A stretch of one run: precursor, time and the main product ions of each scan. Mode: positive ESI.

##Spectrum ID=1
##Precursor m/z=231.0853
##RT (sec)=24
231.085 <1000>
132.103 <268>
215.100 <152>
186.117 <101>
100.077 <96>
215.120 <94>
149.055 <88>
221.060 <69>
91.037 <66>
212.097 <62>
86.096 <60>
144.985 <58>
206.027 <58>
216.107 <56>
221.982 <56>
186.075 <51>
84.961 <49>
187.075 <49>
188.043 <49>
177.981 <45>
131.088 <43>
216.080 <32>
154.084 <30>
208.962 <24>

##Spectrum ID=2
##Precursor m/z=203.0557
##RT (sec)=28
203.056 <1000>
186.077 <126>
130.089 <88>
201.133 <88>
108.042 <82>
175.988 <82>
179.983 <82>
91.037 <79>
185.031 <79>
146.095 <76>
130.062 <73>
149.015 <73>
167.094 <73>
169.139 <73>
158.109 <70>
184.137 <70>
157.148 <67>
158.084 <67>
158.123 <67>
176.004 <67>
138.058 <65>
154.973 <65>
124.039 <62>
132.960 <62>
142.058 <62>
86.096 <59>
149.138 <59>
158.020 <59>

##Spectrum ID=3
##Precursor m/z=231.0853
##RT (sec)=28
231.085 <1000>
132.103 <477>
100.076 <350>
117.959 <121>
225.978 <116>
215.143 <104>
86.095 <96>
127.039 <93>
134.038 <88>
168.979 <85>
146.027 <79>
188.169 <76>
153.004 <73>
187.111 <73>
209.052 <71>
214.124 <71>
223.032 <71>
180.096 <68>
186.071 <68>
173.093 <62>
177.015 <62>
142.092 <59>
220.011 <59>
185.097 <56>
98.976 <48>
130.049 <40>

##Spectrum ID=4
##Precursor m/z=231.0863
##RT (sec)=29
231.087 <1000>
132.104 <929>
86.095 <325>
100.077 <308>
159.107 <150>
171.152 <137>
168.971 <129>
133.102 <125>
190.964 <125>
213.006 <125>
125.072 <121>
130.052 <117>
213.181 <112>
128.082 <108>
199.078 <108>
86.054 <104>
120.066 <100>
195.135 <96>
153.051 <92>
84.953 <88>
167.071 <88>
189.017 <88>
205.015 <88>
149.011 <83>
206.030 <75>
144.083 <71>
205.068 <71>
214.101 <50>

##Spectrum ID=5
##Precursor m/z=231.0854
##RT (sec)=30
231.087 <1000>
132.106 <344>
86.096 <230>
184.014 <93>
215.103 <93>
127.004 <83>
128.951 <81>
97.045 <76>
155.033 <73>
215.134 <68>
140.991 <63>
198.134 <63>
205.042 <61>
127.041 <56>
198.995 <56>
205.111 <56>
98.974 <53>
130.999 <53>
152.110 <53>
134.034 <48>
156.061 <48>
191.029 <48>
168.053 <43>
116.069 <40>
100.074 <35>

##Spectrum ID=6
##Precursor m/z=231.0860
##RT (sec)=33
132.103 <1000>
86.097 <669>
214.019 <232>
122.074 <212>
125.059 <205>
164.113 <199>
205.014 <199>
138.067 <192>
165.103 <192>
214.112 <192>
126.092 <185>
127.038 <185>
183.011 <185>
222.088 <185>
85.098 <172>
130.099 <166>
153.053 <159>
154.084 <159>
173.987 <152>
84.960 <146>
178.100 <146>
198.109 <146>
132.959 <139>
133.108 <139>
170.119 <132>
176.995 <132>
158.015 <126>
177.974 <126>

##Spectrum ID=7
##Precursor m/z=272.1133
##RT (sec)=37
272.116 <1000>
240.124 <119>
164.040 <116>
195.104 <112>
155.089 <109>
222.006 <109>
179.007 <102>
208.043 <102>
116.075 <95>
270.156 <85>
168.076 <82>
197.008 <82>
239.105 <82>
132.955 <78>
189.002 <78>
136.051 <75>
173.095 <75>
255.122 <71>
203.102 <68>
248.018 <68>
258.120 <68>
152.067 <58>
216.135 <54>
228.144 <54>
256.989 <48>
270.224 <48>
152.051 <44>
209.986 <37>

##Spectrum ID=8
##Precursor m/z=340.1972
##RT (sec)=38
132.102 <1000>
86.096 <189>
110.072 <104>
331.219 <89>
145.106 <82>
311.066 <82>
171.073 <80>
212.062 <72>
100.088 <69>
186.098 <69>
340.194 <69>
207.077 <65>
208.160 <63>
186.077 <59>
170.996 <56>
219.002 <56>
270.064 <56>
311.194 <56>
201.002 <54>
236.095 <54>
274.089 <54>
309.060 <54>
338.191 <54>
246.910 <52>
208.061 <50>
322.157 <50>
139.148 <48>
195.116 <48>

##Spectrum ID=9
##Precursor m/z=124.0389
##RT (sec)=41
124.040 <1000>
84.958 <99>

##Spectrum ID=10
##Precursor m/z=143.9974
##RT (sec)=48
84.959 <1000>
99.049 <288>
125.985 <237>
135.003 <228>
127.037 <214>
98.973 <181>
125.027 <181>
143.998 <177>
102.968 <140>
85.063 <116>
126.058 <112>
85.962 <98>
132.958 <88>
101.963 <84>

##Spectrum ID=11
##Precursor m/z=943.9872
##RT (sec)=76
943.996 <1000>
639.253 <123>
406.933 <107>
614.604 <82>
344.081 <70>
153.058 <68>
685.057 <68>
891.038 <68>
753.164 <63>
159.027 <61>
663.085 <61>
571.058 <58>
726.275 <58>
492.052 <56>
518.022 <53>
668.944 <53>
801.017 <53>
336.993 <51>
337.211 <51>
269.132 <48>
518.113 <48>
275.075 <46>
290.091 <46>
548.550 <46>
539.697 <44>
629.932 <44>
337.067 <41>
660.667 <41>

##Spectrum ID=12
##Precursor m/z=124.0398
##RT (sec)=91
124.039 <1000>
84.958 <122>

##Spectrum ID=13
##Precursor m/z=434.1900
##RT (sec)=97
434.185 <1000>
201.071 <118>
169.101 <84>
392.179 <56>
272.117 <53>
257.195 <52>
323.156 <44>
416.183 <44>
432.228 <41>
289.176 <39>
304.115 <36>
432.191 <35>
143.030 <34>
308.207 <30>
183.170 <29>
393.180 <27>
240.174 <26>
417.171 <26>
170.102 <25>
218.982 <25>
347.158 <25>
159.058 <25>
263.056 <24>
173.082 <23>
306.135 <23>
229.127 <22>
325.156 <22>
374.177 <22>

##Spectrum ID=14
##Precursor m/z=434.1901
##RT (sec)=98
434.187 <1000>
169.096 <90>
416.184 <66>
257.198 <48>
406.196 <46>
201.072 <44>
272.116 <44>
392.176 <43>
266.100 <38>
199.119 <34>
347.157 <31>
289.172 <30>
151.090 <29>
225.171 <29>
417.122 <27>
145.007 <27>
210.126 <27>
182.097 <25>
230.096 <25>
312.668 <25>
323.154 <25>
161.042 <24>
262.113 <24>
278.171 <24>
397.179 <23>
288.193 <23>
291.193 <23>
306.074 <23>

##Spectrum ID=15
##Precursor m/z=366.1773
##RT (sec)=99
251.115 <1000>
366.180 <925>
123.056 <660>
223.120 <235>
252.119 <148>
124.059 <136>
101.071 <128>
226.124 <123>
364.191 <121>
244.149 <101>
364.143 <97>
235.082 <93>
140.083 <89>
337.195 <89>
190.096 <85>
229.121 <83>
256.171 <79>
328.084 <79>
99.044 <77>
81.016 <73>
228.105 <73>
348.175 <73>
147.079 <71>
244.125 <71>
321.220 <71>
349.206 <71>
142.036 <69>
235.118 <69>

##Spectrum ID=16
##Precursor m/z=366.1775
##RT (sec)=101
251.115 <1000>
366.181 <964>
123.055 <888>
223.122 <172>
101.070 <155>
226.116 <132>
203.105 <96>
235.122 <85>
252.112 <65>
261.123 <64>
148.090 <62>
286.159 <60>
348.093 <55>
117.057 <54>
231.097 <54>
311.107 <54>
341.177 <54>
348.180 <54>
253.086 <52>
181.078 <51>
155.045 <50>
123.027 <48>
159.209 <47>
358.706 <47>
124.053 <45>
147.080 <45>
159.112 <45>
315.042 <45>

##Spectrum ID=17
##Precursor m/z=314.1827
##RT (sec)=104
314.183 <1000>
116.070 <204>
255.138 <139>
215.143 <108>
200.179 <104>
173.097 <86>
312.188 <83>
217.120 <82>
213.123 <53>
182.093 <42>
199.110 <38>
152.056 <36>
117.073 <34>
111.076 <32>
208.064 <30>
136.068 <29>
312.117 <29>
201.086 <28>
147.120 <28>
186.089 <28>
298.103 <28>
280.135 <27>
100.074 <26>
187.112 <26>
156.069 <25>
233.001 <25>
130.101 <24>
238.059 <24>

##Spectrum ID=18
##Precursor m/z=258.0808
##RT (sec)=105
198.113 <1000>
133.033 <747>
258.082 <570>
129.102 <305>
197.129 <273>
87.023 <249>
131.001 <225>
239.142 <193>
222.103 <169>
115.093 <165>
92.015 <153>
143.118 <153>
211.075 <153>
215.143 <145>
216.996 <145>
207.039 <140>
145.051 <128>
154.096 <128>
131.123 <120>
183.136 <120>
106.030 <116>
236.075 <116>
135.026 <112>
199.111 <112>
238.145 <112>
179.045 <108>
182.084 <108>
193.097 <108>

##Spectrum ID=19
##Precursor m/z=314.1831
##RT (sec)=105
314.184 <1000>
255.135 <158>
173.092 <112>
116.068 <99>
200.174 <83>
215.141 <77>
217.133 <76>
203.111 <65>
213.131 <58>
312.118 <48>
86.096 <44>
100.077 <43>
297.162 <39>
185.153 <34>
294.140 <34>
176.081 <33>
268.124 <33>
248.254 <32>
158.082 <32>
292.051 <29>
256.134 <26>
254.150 <24>
300.217 <23>
160.114 <22>
156.075 <21>
227.132 <21>
171.130 <21>
248.124 <21>

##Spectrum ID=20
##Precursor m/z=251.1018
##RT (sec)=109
251.102 <1000>
120.085 <127>
84.078 <97>
179.066 <84>
168.096 <82>
154.050 <75>
112.043 <73>
178.061 <63>
103.039 <61>
132.084 <61>
139.090 <61>
140.143 <59>
165.042 <59>
227.143 <59>
233.071 <59>
224.119 <56>
207.112 <54>
208.069 <54>
86.098 <52>
131.052 <52>
133.034 <52>
206.092 <52>
161.086 <50>
174.105 <50>
180.117 <48>
234.109 <48>
91.097 <47>
102.107 <47>

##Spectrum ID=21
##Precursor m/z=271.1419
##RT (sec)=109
271.145 <1000>
114.102 <317>
174.091 <231>
129.106 <228>
136.078 <189>
130.100 <162>
112.087 <153>
86.095 <150>
156.078 <147>
133.032 <144>
115.090 <138>
150.070 <132>
212.105 <126>
130.050 <123>
209.147 <123>
165.106 <117>
128.106 <114>
202.082 <114>
227.119 <111>
108.981 <108>
169.107 <108>
191.064 <108>
213.085 <108>
233.121 <108>
86.059 <105>
180.088 <105>
258.152 <105>
269.037 <105>

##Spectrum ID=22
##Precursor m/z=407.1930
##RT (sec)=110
407.192 <1000>
244.131 <822>
188.073 <767>
205.100 <540>
202.109 <482>
147.078 <375>
136.078 <340>
405.218 <200>
146.062 <192>
261.124 <186>
249.082 <156>
245.129 <151>
116.071 <148>
227.104 <137>
233.127 <134>
144.082 <121>
274.134 <112>
238.048 <110>
399.187 <107>
181.077 <104>
159.100 <101>
207.116 <99>
234.124 <99>
390.175 <96>
232.132 <93>
346.188 <93>
118.070 <90>
149.028 <90>

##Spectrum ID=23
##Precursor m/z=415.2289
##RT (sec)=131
415.230 <1000>
213.125 <277>
129.104 <215>
413.255 <186>
229.157 <180>
116.073 <94>
243.151 <83>
215.140 <72>
413.165 <69>
189.128 <66>
159.116 <65>
391.217 <65>
397.215 <65>
200.145 <62>
239.096 <59>
407.103 <56>
239.117 <54>
299.173 <54>
142.103 <53>
199.099 <53>
213.084 <53>
413.199 <52>
380.219 <51>
157.135 <50>
169.133 <50>
229.132 <49>
127.092 <47>
156.076 <46>

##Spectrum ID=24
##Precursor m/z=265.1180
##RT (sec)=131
265.119 <1000>
120.081 <471>
166.049 <230>
116.074 <171>
263.138 <140>
121.084 <105>
107.052 <99>
259.038 <94>
118.090 <79>
124.077 <66>
143.083 <63>
182.028 <61>
217.094 <59>
84.081 <58>
129.076 <58>
168.058 <56>
241.949 <56>
116.047 <54>
217.120 <52>
145.007 <51>
153.108 <51>
137.068 <49>
186.115 <49>
215.142 <49>
188.024 <47>
213.113 <47>
239.002 <47>
130.087 <45>

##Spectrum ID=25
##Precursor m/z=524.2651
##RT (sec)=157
524.261 <1000>
381.217 <389>
217.120 <316>
409.210 <293>
522.268 <190>
317.197 <161>
410.214 <154>
208.095 <142>
120.083 <131>
314.179 <116>
226.108 <107>
213.125 <106>
343.164 <106>
391.186 <98>
521.792 <97>
327.165 <95>
345.180 <95>
202.126 <89>
382.215 <85>
406.218 <80>
182.079 <77>
194.130 <73>
506.255 <73>
178.089 <72>
249.140 <72>
244.118 <71>
346.178 <68>
123.060 <65>

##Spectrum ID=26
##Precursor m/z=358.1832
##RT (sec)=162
120.081 <1000>
247.146 <683>
116.072 <370>
263.143 <254>
201.142 <229>
230.121 <211>
202.124 <119>
131.047 <82>
217.135 <70>
100.076 <61>
345.184 <60>
200.139 <57>
245.138 <51>
86.097 <50>
245.106 <48>
246.113 <42>
213.124 <42>
219.147 <37>
298.178 <31>
356.256 <31>
126.096 <30>
216.097 <30>
192.097 <28>
215.119 <28>
243.112 <28>
228.135 <27>
187.128 <26>
328.834 <25>

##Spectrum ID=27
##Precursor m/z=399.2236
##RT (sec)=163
171.076 <1000>
284.157 <601>
116.070 <542>
399.222 <360>
389.676 <322>
86.095 <318>
185.127 <308>
397.192 <295>
229.153 <286>
397.228 <263>
181.133 <247>
215.138 <244>
300.157 <182>
263.141 <172>
393.202 <172>
159.091 <169>
147.071 <166>
282.142 <166>
114.054 <159>
372.666 <156>
113.071 <153>
133.033 <153>
285.163 <153>
378.175 <146>
148.043 <140>
284.204 <140>
314.176 <136>
397.159 <136>

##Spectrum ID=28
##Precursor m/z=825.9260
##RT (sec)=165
231.135 <1000>
825.917 <573>
213.126 <289>
156.067 <285>
299.123 <265>
232.137 <159>
128.071 <111>
281.114 <108>
185.131 <107>
468.285 <89>
180.069 <87>
134.060 <84>
215.144 <79>
221.098 <78>
317.137 <78>
390.213 <78>
166.059 <67>
223.099 <65>
173.130 <60>
173.062 <59>
181.058 <59>
284.163 <57>
174.078 <53>
187.147 <52>
275.129 <52>
239.110 <51>
586.317 <50>
788.458 <49>

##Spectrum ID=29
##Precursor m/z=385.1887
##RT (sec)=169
385.190 <1000>
263.142 <388>
123.056 <348>
268.170 <320>
155.085 <236>
116.070 <206>
383.235 <126>
127.087 <118>
220.110 <101>
383.126 <101>
232.096 <98>
240.167 <92>
124.074 <91>
264.139 <84>
231.166 <83>
272.129 <83>
383.169 <79>
270.181 <77>
251.129 <76>
269.178 <76>
268.129 <71>
121.084 <70>
311.204 <67>
263.103 <64>
326.155 <63>
227.092 <62>
249.174 <62>
346.154 <62>

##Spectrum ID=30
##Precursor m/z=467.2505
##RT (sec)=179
116.071 <1000>
352.191 <671>
225.126 <548>
213.121 <292>
215.142 <289>
465.183 <233>
334.140 <194>
353.194 <191>
260.174 <174>
120.079 <152>
449.247 <152>
341.261 <149>
206.083 <146>
176.071 <143>
434.146 <143>
209.133 <138>
159.089 <129>
237.089 <129>
264.138 <129>
325.199 <124>
358.180 <124>
452.151 <124>
178.086 <121>
464.739 <118>
284.081 <115>
465.237 <112>
451.340 <107>
182.074 <104>

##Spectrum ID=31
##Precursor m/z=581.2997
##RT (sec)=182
120.081 <1000>
581.298 <912>
385.221 <710>
265.158 <538>
522.760 <513>
523.266 <371>
578.335 <184>
579.290 <173>
572.299 <156>
266.161 <118>
118.086 <116>
572.803 <102>
283.164 <97>
386.223 <91>
121.085 <88>
225.174 <88>
340.676 <84>
185.090 <79>
326.674 <79>
449.221 <79>
449.734 <76>
464.919 <73>
497.202 <73>
565.313 <73>
278.173 <72>
200.107 <68>
219.150 <68>
368.189 <68>

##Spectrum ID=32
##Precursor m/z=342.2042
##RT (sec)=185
116.070 <1000>
196.134 <687>
183.191 <369>
279.141 <361>
342.209 <356>
168.139 <339>
340.170 <331>
228.124 <318>
227.135 <296>
119.085 <292>
200.129 <253>
117.072 <240>
196.057 <232>
210.110 <223>
102.054 <202>
323.158 <202>
180.103 <193>
129.989 <180>
207.125 <180>
171.079 <176>
211.186 <176>
227.104 <176>
287.104 <167>
116.048 <163>
291.168 <163>
279.171 <159>
296.077 <159>
322.780 <159>

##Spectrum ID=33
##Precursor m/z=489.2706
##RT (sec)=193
489.276 <1000>
116.072 <252>
259.111 <226>
136.076 <186>
190.052 <184>
229.157 <178>
214.094 <173>
213.119 <162>
487.267 <147>
263.136 <145>
486.250 <134>
211.148 <132>
308.162 <123>
120.083 <118>
229.104 <116>
129.102 <114>
260.201 <114>
232.109 <112>
373.200 <112>
287.130 <103>
376.091 <103>
378.188 <101>
451.278 <101>
199.128 <99>
346.188 <99>
400.235 <99>
418.032 <96>
350.187 <94>

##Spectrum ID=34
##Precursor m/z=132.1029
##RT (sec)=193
132.104 <1000>
86.097 <927>

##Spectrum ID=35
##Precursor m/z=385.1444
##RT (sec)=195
303.171 <1000>
180.104 <731>
304.173 <156>
124.077 <95>
116.072 <86>
181.107 <51>
245.133 <44>
383.203 <35>
138.092 <32>
383.158 <27>
273.124 <25>
182.110 <24>
305.182 <22>

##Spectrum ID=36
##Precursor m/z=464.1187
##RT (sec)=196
377.140 <1000>
441.102 <680>
359.124 <410>
462.224 <265>
254.064 <199>
378.146 <167>
227.104 <154>
462.186 <150>
461.237 <143>
461.293 <139>
271.173 <135>
116.072 <130>
389.193 <122>
321.203 <117>
442.093 <117>
326.098 <115>
86.100 <111>
228.070 <103>
445.253 <103>
305.853 <100>
329.178 <100>
415.840 <94>
181.093 <90>
235.107 <90>
339.213 <90>
361.156 <90>
427.274 <90>
446.194 <90>

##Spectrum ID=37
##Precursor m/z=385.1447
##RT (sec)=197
180.103 <1000>
303.171 <602>
116.071 <292>
273.125 <220>
245.129 <160>
304.177 <142>
126.056 <138>
124.076 <104>
120.082 <92>
98.059 <78>
179.093 <50>
181.105 <48>
383.170 <48>
383.225 <48>
138.092 <43>
376.656 <41>
182.107 <40>
367.226 <35>
142.083 <31>
150.093 <31>
260.122 <31>
159.096 <30>
213.123 <30>
253.124 <27>
169.133 <26>
229.162 <26>
156.140 <24>
81.068 <24>

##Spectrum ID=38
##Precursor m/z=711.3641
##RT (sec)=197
711.370 <1000>
410.170 <605>
708.430 <521>
213.126 <429>
201.125 <417>
651.844 <410>
652.339 <410>
191.104 <250>
378.203 <238>
709.440 <238>
257.129 <235>
447.232 <222>
129.102 <219>
702.370 <219>
702.889 <219>
319.160 <216>
174.100 <213>
397.247 <213>
229.122 <210>
354.204 <204>
653.340 <201>
171.118 <191>
445.185 <176>
524.778 <164>
180.099 <154>
261.149 <139>
703.377 <139>
199.107 <136>

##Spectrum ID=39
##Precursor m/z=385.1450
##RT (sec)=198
180.102 <1000>
303.172 <784>
245.128 <208>
273.126 <206>
116.071 <205>
126.055 <162>
98.058 <129>
304.171 <82>
181.106 <68>
120.081 <63>
383.217 <56>
133.031 <51>
124.077 <50>
179.094 <43>
305.178 <43>
226.157 <40>
224.154 <36>
227.137 <36>
326.207 <35>
365.192 <33>
162.090 <31>
274.198 <31>
113.852 <30>
213.097 <30>
228.156 <29>
347.222 <29>
383.161 <28>
268.088 <27>

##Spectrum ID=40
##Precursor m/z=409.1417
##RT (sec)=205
327.170 <1000>
202.087 <872>
148.074 <275>
325.158 <270>
407.207 <219>
407.162 <181>
328.145 <169>
328.168 <164>
390.253 <146>
203.088 <144>
342.095 <123>
326.156 <121>
153.106 <118>
120.081 <108>
180.099 <106>
248.138 <98>
347.165 <96>
129.107 <93>
293.137 <93>
135.068 <91>
250.136 <91>
361.380 <91>
146.083 <88>
279.145 <88>
383.811 <88>
163.117 <86>
206.112 <86>
218.093 <86>

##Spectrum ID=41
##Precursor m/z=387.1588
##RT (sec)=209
180.104 <1000>
181.107 <122>
305.189 <106>
306.187 <101>
385.176 <98>
273.128 <95>
385.214 <95>
116.069 <65>
213.126 <62>
368.234 <61>
134.098 <60>
205.138 <50>
385.268 <49>
145.101 <41>
385.106 <39>
245.162 <37>
130.066 <36>
221.116 <36>
360.126 <32>
178.210 <31>
368.176 <31>
126.094 <30>
237.162 <30>
129.103 <29>
327.143 <28>
333.198 <27>
353.247 <27>
375.084 <27>

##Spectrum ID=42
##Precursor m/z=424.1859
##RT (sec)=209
180.104 <1000>
424.187 <945>
305.188 <411>
327.132 <261>
181.106 <150>
306.189 <104>
371.261 <83>
116.070 <74>
281.130 <66>
266.097 <59>
317.193 <55>
369.254 <51>
372.262 <51>
120.081 <47>
243.140 <46>
211.145 <45>
328.141 <45>
405.259 <44>
107.088 <43>
409.158 <43>
126.088 <42>
351.240 <40>
390.277 <39>
422.229 <39>
180.065 <38>
412.297 <37>
117.069 <36>
86.096 <35>

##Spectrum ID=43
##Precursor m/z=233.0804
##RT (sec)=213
233.081 <1000>
186.108 <99>
139.044 <89>
164.986 <87>
225.101 <79>
211.088 <77>
210.061 <74>
210.107 <74>
164.070 <71>
211.152 <64>
222.062 <54>
175.110 <48>
191.106 <43>
150.932 <41>
152.993 <38>
222.193 <33>
186.207 <31>

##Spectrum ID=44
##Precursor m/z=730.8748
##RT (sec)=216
730.880 <1000>
364.188 <926>
665.330 <810>
120.081 <797>
698.348 <754>
385.225 <620>
398.171 <503>
522.776 <436>
404.185 <399>
247.087 <393>
418.231 <393>
351.220 <386>
541.728 <356>
665.830 <356>
353.190 <344>
235.142 <337>
652.364 <337>
256.105 <331>
727.335 <331>
159.081 <325>
729.317 <313>
320.197 <294>
341.186 <288>
333.160 <282>
226.101 <276>
319.171 <276>
524.269 <276>
537.753 <270>

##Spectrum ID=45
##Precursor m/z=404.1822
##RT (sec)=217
404.182 <1000>
386.170 <305>
215.137 <160>
230.116 <135>
342.178 <107>
157.107 <101>
110.073 <100>
116.069 <88>
273.129 <88>
387.256 <85>
389.268 <84>
271.103 <77>
138.052 <76>
269.190 <72>
259.147 <71>
147.119 <68>
202.125 <68>
357.228 <67>
215.098 <66>
396.219 <64>
197.144 <63>
126.053 <62>
351.235 <62>
345.208 <60>
193.100 <58>
303.178 <58>
316.164 <58>
339.218 <58>

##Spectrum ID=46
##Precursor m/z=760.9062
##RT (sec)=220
760.904 <1000>
201.125 <820>
219.134 <544>
702.866 <238>
333.181 <234>
270.109 <227>
229.123 <222>
290.176 <175>
364.189 <166>
716.424 <148>
546.290 <146>
213.132 <137>
272.162 <137>
427.157 <126>
190.097 <121>
703.358 <121>
651.845 <117>
419.230 <112>
200.141 <110>
389.235 <110>
173.093 <108>
445.195 <108>
156.102 <106>
441.264 <106>
702.391 <106>
195.077 <101>
358.174 <101>
559.142 <101>

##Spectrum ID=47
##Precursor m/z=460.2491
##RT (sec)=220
182.121 <1000>
154.124 <932>
345.176 <606>
215.145 <503>
116.071 <473>
460.254 <449>
229.158 <271>
120.080 <236>
346.186 <216>
263.138 <209>
295.135 <205>
458.231 <205>
305.179 <178>
360.188 <178>
196.110 <175>
457.176 <171>
333.140 <164>
458.263 <158>
426.191 <154>
209.099 <140>
169.136 <134>
216.143 <127>
294.200 <127>
457.232 <127>
392.282 <123>
195.114 <120>
224.027 <120>
348.285 <120>

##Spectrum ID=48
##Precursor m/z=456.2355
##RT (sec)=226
116.071 <1000>
341.172 <429>
454.213 <122>
313.188 <103>
454.269 <100>
185.116 <98>
263.141 <92>
214.106 <91>
196.101 <82>
215.139 <77>
339.223 <74>
145.064 <71>
182.121 <68>
118.073 <65>
154.127 <64>
117.073 <62>
231.171 <60>
360.185 <60>
410.153 <60>
142.940 <58>
181.106 <58>
235.150 <58>
337.208 <56>
98.067 <55>
183.152 <55>
403.240 <55>
129.097 <53>
405.269 <51>

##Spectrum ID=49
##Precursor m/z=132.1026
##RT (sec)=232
86.094 <1000>
132.102 <982>

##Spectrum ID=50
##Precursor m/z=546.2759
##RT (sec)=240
546.284 <1000>
544.337 <940>
342.185 <438>
229.100 <428>
544.276 <396>
497.247 <351>
183.155 <260>
201.109 <249>
415.229 <242>
468.269 <225>
156.078 <203>
353.191 <193>
302.192 <189>
407.206 <186>
543.989 <179>
528.257 <172>
99.082 <168>
104.055 <165>
301.174 <165>
230.103 <161>
544.235 <161>
318.175 <158>
259.143 <154>
327.240 <154>
514.243 <151>
464.807 <144>
527.348 <140>
285.145 <137>

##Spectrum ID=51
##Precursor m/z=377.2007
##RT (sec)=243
277.220 <1000>
295.233 <955>
161.133 <375>
296.229 <353>
341.212 <308>
151.986 <294>
375.180 <271>
375.229 <271>
220.176 <258>
117.070 <253>
179.140 <253>
181.121 <226>
162.137 <213>
357.244 <213>
157.095 <208>
120.012 <199>
247.168 <199>
250.099 <199>
307.104 <199>
189.118 <195>
171.108 <186>
323.101 <181>
99.085 <177>
125.093 <177>
167.089 <177>
123.123 <172>
289.166 <163>
357.184 <163>

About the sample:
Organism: Mus musculus
Acquired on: maXis
Sample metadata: extract: ethanol-water (9:1); antibiotics: none; health: NASH, obese, no IgM; time: 11 months; material: feces; strain: C57Bl/6; method: reverse phase C18, ESI positive, maXis Impact HD; treatment: high-fat diet
Project: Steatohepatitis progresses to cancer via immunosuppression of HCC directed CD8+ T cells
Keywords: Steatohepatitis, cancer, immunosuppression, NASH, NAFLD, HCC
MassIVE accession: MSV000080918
